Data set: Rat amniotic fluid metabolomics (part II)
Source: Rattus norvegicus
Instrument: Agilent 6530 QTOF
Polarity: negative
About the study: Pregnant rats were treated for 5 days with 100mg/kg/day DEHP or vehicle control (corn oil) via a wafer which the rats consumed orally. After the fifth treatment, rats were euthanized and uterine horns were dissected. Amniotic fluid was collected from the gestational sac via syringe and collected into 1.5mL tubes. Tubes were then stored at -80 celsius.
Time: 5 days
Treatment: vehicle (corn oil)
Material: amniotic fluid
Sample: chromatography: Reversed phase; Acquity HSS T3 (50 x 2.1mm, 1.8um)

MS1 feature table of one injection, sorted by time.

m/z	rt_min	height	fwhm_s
297.278	23.31	1.9e3	4
508.871	23.31	1.2e3	7
284.930	23.31	8.6e2	12
102.933	23.32	3.2e3	16
102.953	23.32	2.6e3	9
530.168	23.32	8.7e2	10
368.888	23.33	8.4e2	16
209.834	23.33	8.3e2	16
166.924	23.35	1.4e3	59
226.977	23.36	1.2e3	23
104.953	23.36	9.7e2	10
140.897	23.36	9.0e2	10
576.856	23.36	8.5e2	6
335.295	23.37	1.5e3	3
508.876	23.37	1.3e3	15
218.955	23.37	1.1e3	11
385.312	23.38	1.1e3	3
550.858	23.38	8.2e2	5
217.867	23.38	8.1e2	7
135.898	23.39	1.4e3	31
174.869	23.39	1.0e3	15
284.925	23.40	8.5e2	5
459.221	23.41	8.9e2	12
174.872	23.41	8.7e2	9
104.950	23.41	8.2e2	4
102.954	23.41	2.5e3	4
188.901	23.42	9.5e2	33
587.409	23.43	1.6e3	3
165.895	23.43	1.6e3	44
440.887	23.43	1.5e3	16
113.989	23.44	1.0e3	11
489.214	23.44	8.9e2	6
148.933	23.46	1.2e3	22
414.888	23.46	1.1e3	21
306.914	23.49	9.0e2	8
238.932	23.49	8.2e2	43
352.917	23.50	1.3e3	47
368.891	23.50	1.0e3	15
929.537	23.51	1.4e3	46
203.971	23.51	8.9e2	20
304.913	23.51	2.3e3	214
184.899	23.53	1.2e3	35
211.916	23.53	8.8e2	7
550.863	23.54	1.0e3	12
207.921	23.56	1.1e3	10
369.239	23.56	8.4e2	12
482.876	23.56	1.1e3	36
570.850	23.56	9.2e2	6
260.912	23.57	8.1e2	5
300.902	23.59	1.1e3	30
346.901	23.59	9.2e2	34
719.534	23.61	2.6e3	4
101.024	23.61	2.4e3	70
174.868	23.61	1.0e3	11
368.885	23.61	8.3e2	5
102.944	23.61	3.0e3	22
284.928	23.63	9.2e2	7
576.861	23.64	8.6e2	17
848.518	23.65	1.9e3	3
762.572	23.66	3.5e3	3
180.973	23.66	1.3e3	44
414.889	23.66	1.0e3	22
446.905	23.67	1.1e3	49
284.269	23.67	9.9e2	7
378.918	23.68	2.0e3	149
498.847	23.70	8.4e2	26
372.901	23.71	1.7e3	130
735.521	23.71	1.2e3	4
175.960	23.71	9.8e2	26
813.539	23.71	8.9e2	4
159.947	23.71	1.7e3	44
612.833	23.71	9.8e2	45
570.844	23.72	8.8e2	44
215.869	23.74	1.1e3	29
391.288	23.75	9.9e2	20
218.956	23.76	1.1e3	18
102.954	23.78	2.6e3	12
102.933	23.79	3.1e3	12
102.944	23.80	3.1e3	12
284.928	23.81	9.5e2	21
733.549	23.81	9.1e2	3
763.558	23.81	1.2e3	4
150.927	23.81	8.3e2	6
132.869	23.82	3.3e3	138
446.375	23.82	2.0e3	3
278.909	23.82	1.0e3	3
550.861	23.82	9.7e2	21
209.834	23.84	1.0e3	31
440.889	23.85	1.7e3	140
218.957	23.85	1.1e3	6
323.203	23.85	9.7e2	10
576.859	23.85	8.7e2	17
446.898	23.86	8.9e2	5
194.924	23.86	1.3e3	24
368.890	23.86	9.5e2	43
175.956	23.86	8.3e2	12
135.899	23.87	1.3e3	19
238.932	23.87	8.2e2	21
812.551	23.88	1.2e3	3
312.170	23.90	1.2e3	10
482.879	23.90	9.4e2	6
149.919	23.91	1.4e3	50
218.954	23.91	1.2e3	7
140.899	23.91	8.4e2	8
110.979	23.96	8.5e2	8
102.944	23.97	3.1e3	3
489.214	23.97	2.1e3	40
180.973	23.97	1.4e3	104
414.891	23.97	1.2e3	9
482.331	23.97	1.0e3	15
104.953	23.98	1.0e3	37
233.859	23.98	9.5e2	4
368.892	23.99	8.4e2	4
233.861	24.00	1.0e3	18
184.898	24.01	1.4e3	39
187.877	24.01	9.8e2	8
483.328	24.01	9.7e2	15
160.842	24.01	3.6e3	34
128.881	24.01	1.7e3	61
278.903	24.01	9.2e2	11
835.532	24.01	8.1e2	14
945.511	24.02	3.3e3	5
805.525	24.02	2.4e3	5
207.924	24.02	2.2e3	5
481.330	24.02	2.1e3	10
170.870	24.02	1.7e3	10
935.481	24.02	1.2e3	4
348.954	24.02	1.2e3	6
211.917	24.02	1.2e3	13
403.165	24.02	1.2e3	8
712.640	24.02	8.5e2	6
456.218	24.02	8.3e2	5
883.542	24.03	3.3e3	5
231.931	24.03	1.9e3	7
172.870	24.03	1.9e3	102
203.972	24.03	1.8e3	7
115.954	24.03	1.8e3	92
428.189	24.03	1.5e3	4
951.529	24.03	1.4e3	5
256.236	24.03	1.3e3	33
873.513	24.03	1.3e3	4
221.902	24.03	8.2e2	4
162.839	24.04	3.5e3	75
173.957	24.04	3.3e3	32
362.947	24.04	2.6e3	6
138.895	24.04	2.6e3	29
833.517	24.04	1.9e3	5
171.139	24.04	1.8e3	65
148.932	24.04	1.7e3	10
194.924	24.04	1.5e3	33
391.288	24.04	1.4e3	15
492.362	24.04	9.6e2	13
171.946	24.04	9.6e2	3
867.501	24.04	9.1e2	4
209.920	24.04	9.0e2	8
192.928	24.05	3.2e3	40
182.899	24.05	2.2e3	53
736.550	24.05	2.2e3	4
159.947	24.05	2.1e3	39
746.579	24.05	2.0e3	4
193.941	24.05	8.2e2	13
832.526	24.06	1.5e3	3
169.838	24.06	9.5e2	6
369.239	24.06	8.7e2	18
421.408	24.06	8.5e2	3
279.868	24.06	8.4e2	15
102.953	24.07	2.6e3	4
189.920	24.07	8.9e2	9
102.933	24.08	3.2e3	4
780.579	24.08	1.5e3	3
790.605	24.08	1.2e3	3
888.551	24.09	8.2e2	5
491.359	24.11	2.7e3	10
818.516	24.11	1.1e3	5
278.898	24.11	8.5e2	4
193.857	24.11	1.3e3	6
740.503	24.11	1.3e3	3
339.326	24.11	1.2e3	4
284.877	24.11	8.2e2	5
300.901	24.12	9.5e2	52
269.838	24.12	8.8e2	3
127.871	24.13	9.0e2	40
508.876	24.14	1.4e3	128
323.213	24.14	8.1e2	10
231.928	24.15	1.1e3	7
550.857	24.15	8.2e2	11
773.582	24.17	2.7e3	4
174.869	24.18	1.2e3	38
414.889	24.18	1.1e3	19
102.933	24.19	3.0e3	6
102.953	24.20	2.4e3	6
346.902	24.21	8.9e2	42
544.846	24.21	8.5e2	21
766.518	24.22	1.3e3	5
844.531	24.23	1.5e3	6
125.874	24.23	1.2e3	58
362.941	24.24	1.2e3	10
879.531	24.24	9.8e2	4
271.835	24.24	8.5e2	47
248.964	24.25	2.7e3	194
817.569	24.25	1.9e3	4
197.810	24.25	9.2e2	9
284.929	24.25	8.1e2	28
739.551	24.26	1.9e3	4
762.511	24.26	9.6e2	3
850.560	24.27	2.8e3	5
393.161	24.28	9.1e2	11
153.869	24.28	8.8e2	32
550.863	24.29	8.3e2	22
293.179	24.30	2.7e3	51
554.202	24.30	1.7e3	4
544.174	24.30	1.5e3	4
761.581	24.30	9.5e2	5
316.939	24.30	9.2e2	6
238.931	24.30	8.4e2	12
102.953	24.31	2.5e3	7
166.923	24.31	1.4e3	88
369.239	24.31	9.2e2	29
175.957	24.31	8.5e2	21
327.187	24.31	8.4e2	2
233.862	24.33	9.7e2	27
130.878	24.34	1.5e3	73
738.508	24.34	1.4e3	4
127.870	24.34	1.1e3	3
174.870	24.34	1.0e3	10
816.534	24.35	2.0e3	5
393.158	24.35	9.1e2	7
962.533	24.35	8.8e2	6
894.547	24.36	2.6e3	5
207.923	24.36	1.5e3	32
956.518	24.36	1.3e3	5
174.868	24.36	1.3e3	18
148.933	24.36	1.3e3	3
197.807	24.36	1.0e3	7
284.267	24.36	9.8e2	58
527.310	24.36	8.2e2	8
762.565	24.37	3.3e3	4
772.597	24.37	2.5e3	3
164.837	24.38	1.6e3	51
858.538	24.38	1.6e3	4
215.870	24.38	1.2e3	42
256.236	24.38	1.2e3	29
195.811	24.38	9.3e2	17
140.900	24.38	9.1e2	14
102.933	24.39	3.0e3	7
362.945	24.39	1.5e3	12
870.547	24.40	2.4e3	4
849.612	24.40	9.4e2	3
177.845	24.41	1.0e3	10
269.839	24.41	9.7e2	21
932.519	24.41	9.2e2	4
938.536	24.41	8.7e2	3
792.532	24.41	2.0e3	5
191.861	24.41	1.4e3	25
209.834	24.41	1.3e3	16
327.183	24.42	9.0e2	7
414.889	24.43	1.2e3	62
180.971	24.45	1.1e3	4
140.903	24.45	9.1e2	4
765.534	24.46	9.9e2	4
368.890	24.47	1.0e3	19
852.575	24.48	2.1e3	6
184.900	24.49	9.9e2	4
600.246	24.51	1.6e3	5
590.219	24.51	1.3e3	4
482.877	24.51	1.2e3	67
138.895	24.51	2.3e3	9
586.268	24.51	1.3e3	4
191.859	24.52	1.3e3	8
592.214	24.52	1.1e3	5
473.400	24.53	3.2e3	4
828.578	24.53	1.6e3	7
519.407	24.53	1.0e3	4
814.500	24.54	1.3e3	4
101.024	24.55	2.5e3	6
149.919	24.56	1.4e3	23
767.569	24.56	8.1e2	6
227.201	24.57	1.7e3	72
378.921	24.57	1.6e3	3
393.164	24.57	9.6e2	4
381.259	24.57	8.6e2	10
362.943	24.58	1.5e3	6
911.572	24.58	1.4e3	5
698.911	24.58	1.4e3	23
967.004	24.58	1.2e3	107
843.585	24.59	2.7e3	5
905.556	24.59	1.2e3	4
765.568	24.61	1.8e3	6
584.525	24.61	1.1e3	4
574.499	24.61	3.3e3	4
670.471	24.61	2.9e3	3
486.279	24.61	2.6e3	3
722.514	24.61	2.4e3	4
542.241	24.61	1.9e3	4
530.274	24.61	1.9e3	3
566.247	24.61	1.3e3	4
211.918	24.61	1.2e3	6
620.216	24.61	1.1e3	4
790.503	24.61	1.0e3	4
554.243	24.61	1.0e3	3
300.904	24.61	8.6e2	6
788.976	24.62	3.0e3	7
485.273	24.62	2.6e3	3
514.277	24.62	1.9e3	3
544.229	24.62	1.7e3	4
552.267	24.62	1.7e3	4
896.566	24.62	1.0e3	4
162.934	24.62	9.6e2	4
520.242	24.62	9.6e2	2
544.846	24.62	8.1e2	38
179.896	24.63	9.3e2	6
189.922	24.63	9.2e2	3
808.608	24.64	2.3e3	5
904.579	24.65	1.1e3	3
818.638	24.66	1.7e3	4
772.529	24.66	1.6e3	5
352.918	24.67	1.6e3	43
976.507	24.67	1.3e3	5
393.162	24.67	1.3e3	5
836.531	24.67	1.1e3	4
381.261	24.67	1.0e3	23
846.549	24.68	3.5e3	5
227.201	24.68	1.9e3	36
207.923	24.68	1.8e3	29
914.538	24.68	1.5e3	5
908.520	24.68	1.4e3	6
428.187	24.68	1.4e3	6
836.540	24.68	9.5e2	7
174.872	24.69	1.2e3	5
403.166	24.69	1.1e3	5
369.239	24.69	9.5e2	27
768.533	24.70	2.1e3	6
367.361	24.70	9.6e2	4
130.878	24.71	1.6e3	69
148.935	24.71	1.1e3	7
221.901	24.71	1.1e3	17
284.929	24.71	8.7e2	26
184.899	24.71	1.4e3	24
300.904	24.72	8.5e2	5
102.953	24.73	2.6e3	8
188.900	24.74	9.1e2	9
748.530	24.76	3.1e3	5
812.582	24.76	1.4e3	5
576.858	24.76	8.2e2	32
232.916	24.76	1.5e3	88
215.870	24.76	9.8e2	16
137.896	24.76	9.8e2	6
269.839	24.76	9.2e2	32
102.933	24.77	3.4e3	8
612.833	24.77	8.9e2	42
716.524	24.78	1.6e3	5
198.930	24.78	1.3e3	12
191.861	24.80	1.6e3	39
184.896	24.80	1.2e3	6
169.835	24.80	1.0e3	12
189.919	24.80	8.9e2	10
367.358	24.81	3.3e3	4
260.908	24.81	9.4e2	14
138.894	24.81	2.9e3	38
164.837	24.81	1.6e3	25
197.808	24.81	1.5e3	16
391.286	24.81	1.1e3	6
193.941	24.81	9.5e2	19
368.890	24.81	9.2e2	70
140.901	24.81	9.1e2	16
128.880	24.82	1.9e3	24
182.900	24.82	1.9e3	20
940.550	24.82	1.8e3	6
863.554	24.82	1.3e3	15
890.528	24.82	8.7e2	8
209.921	24.82	8.5e2	20
934.533	24.83	2.0e3	6
159.948	24.83	2.0e3	33
171.139	24.83	1.8e3	36
194.925	24.83	1.2e3	20
195.811	24.83	1.2e3	12
930.530	24.83	1.0e3	6
864.546	24.83	8.2e2	6
201.888	24.84	3.1e3	50
231.931	24.84	1.7e3	31
174.870	24.84	1.4e3	54
941.547	24.84	1.0e3	4
127.871	24.84	9.4e2	16
102.938	24.85	3.6e3	4
203.886	24.85	2.2e3	70
256.236	24.86	1.5e3	58
233.860	24.86	1.1e3	27
777.613	24.87	3.1e3	4
284.268	24.87	9.3e2	35
175.958	24.87	9.1e2	35
838.598	24.90	1.1e3	6
293.179	24.90	9.3e2	21
311.165	24.91	9.3e2	6
878.596	24.91	2.1e3	6
149.917	24.91	1.5e3	8
748.535	24.91	1.4e3	5
748.529	24.92	9.3e2	5
346.904	24.92	9.0e2	12
189.920	24.92	9.0e2	4
183.856	24.93	8.3e2	5
